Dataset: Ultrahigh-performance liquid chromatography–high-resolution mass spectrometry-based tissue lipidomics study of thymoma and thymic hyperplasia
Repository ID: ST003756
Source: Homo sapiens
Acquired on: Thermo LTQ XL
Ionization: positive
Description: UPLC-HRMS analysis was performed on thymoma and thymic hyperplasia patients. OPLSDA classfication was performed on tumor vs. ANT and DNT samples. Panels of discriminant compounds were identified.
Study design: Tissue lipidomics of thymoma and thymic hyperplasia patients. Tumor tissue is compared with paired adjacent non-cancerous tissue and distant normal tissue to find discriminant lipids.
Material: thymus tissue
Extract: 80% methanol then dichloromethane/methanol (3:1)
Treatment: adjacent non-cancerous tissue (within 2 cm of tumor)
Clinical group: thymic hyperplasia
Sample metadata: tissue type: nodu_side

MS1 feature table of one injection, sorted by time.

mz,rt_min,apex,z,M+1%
786.832,8.81,3.6e4,2,48
786.352,8.81,3.1e4,2,94
174.691,8.81,2.7e4,-,-
786.094,8.81,2.0e4,3,184
805.573,8.81,1.7e4,2,99
793.048,8.81,1.6e4,-,-
811.568,8.81,1.6e4,-,-
618.378,8.81,1.6e4,-,-
786.061,8.81,1.5e4,3,221
1170.945,8.81,1.4e4,-,-
786.120,8.81,1.4e4,-,-
789.025,8.81,1.1e4,-,-
787.679,8.83,5.5e4,1,35
786.416,8.83,5.5e4,2,50
429.430,8.83,2.5e4,-,-
870.552,8.83,2.1e4,-,-
798.092,8.83,1.9e4,-,-
241.556,8.83,1.6e4,-,-
854.575,8.83,1.3e4,-,-
786.709,8.84,9.4e4,1,51
786.468,8.84,5.8e4,3,89
760.524,8.84,3.8e4,-,-
783.645,8.84,3.4e4,1,39
786.283,8.84,3.3e4,2,138
692.522,8.84,3.2e4,-,-
786.825,8.84,3.2e4,2,54
786.311,8.84,3.0e4,1,62
786.890,8.84,2.5e4,-,-
787.894,8.84,2.2e4,-,-
786.235,8.84,2.1e4,-,-
786.087,8.84,1.9e4,-,-
789.588,8.84,1.8e4,-,-
789.487,8.84,1.5e4,-,-
734.511,8.84,1.4e4,-,-
786.219,8.84,1.4e4,-,-
787.503,8.86,3.7e4,1,36
787.726,8.86,3.5e4,-,-
786.392,8.86,3.0e4,3,185
786.882,8.86,2.4e4,-,-
786.955,8.86,2.3e4,2,86
786.906,8.86,2.0e4,-,-
786.944,8.86,1.9e4,2,104
788.752,8.86,1.7e4,-,-
787.965,8.86,1.6e4,-,-
746.597,8.86,1.4e4,-,-
749.533,8.86,1.1e4,-,-
199.957,8.87,4.4e4,-,-
787.701,8.87,4.2e4,1,39
787.762,8.87,2.3e4,-,-
786.342,8.87,2.1e4,-,-
786.984,8.87,1.3e4,3,143
764.559,8.89,4.7e4,-,-
799.817,8.89,2.3e4,-,-
810.546,8.89,1.7e4,-,-
1169.942,8.89,1.6e4,-,-
796.584,8.89,1.5e4,-,-
294.577,8.89,1.1e4,-,-
813.601,8.90,4.1e4,-,-
728.604,8.90,2.1e4,1,72
184.170,8.90,1.2e4,-,-
715.547,8.92,4.4e4,-,-
760.525,8.92,3.6e4,-,-
760.657,8.92,3.3e4,1,52
540.534,8.92,2.7e4,-,-
811.650,8.92,2.7e4,1,40
718.559,8.92,2.2e4,-,-
966.241,8.92,1.9e4,-,-
880.589,8.92,1.8e4,-,-
731.626,8.92,1.6e4,-,-
810.532,8.92,1.4e4,-,-
825.617,8.92,1.3e4,-,-
906.607,8.93,3.6e4,-,-
658.540,8.93,2.4e4,-,-
765.563,8.93,2.4e4,-,-
541.539,8.93,1.9e4,-,-
577.482,8.93,1.7e4,-,-
198.163,8.93,1.6e4,-,-
786.321,8.93,1.5e4,-,-
198.001,8.93,1.4e4,-,-
792.317,8.93,1.3e4,-,-
726.563,8.93,1.2e4,-,-
283.548,8.93,1.2e4,-,-
786.890,8.95,1.6e4,-,-
787.354,8.95,1.4e4,-,-
718.510,8.95,1.3e4,-,-
315.510,8.95,1.2e4,-,-
783.637,8.96,5.3e4,-,-
786.495,8.96,5.1e4,-,-
810.670,8.96,2.8e4,-,-
714.544,8.98,8.1e4,-,-
810.570,8.98,4.5e4,1,42
783.574,8.98,2.8e4,-,-
199.952,8.98,1.8e4,-,-
746.626,8.98,1.7e4,-,-
618.399,8.98,1.7e4,-,-
786.372,8.98,1.4e4,-,-
740.522,8.98,1.4e4,-,-
761.558,8.99,4.2e4,-,-
824.614,8.99,2.4e4,-,-
799.813,8.99,1.9e4,-,-
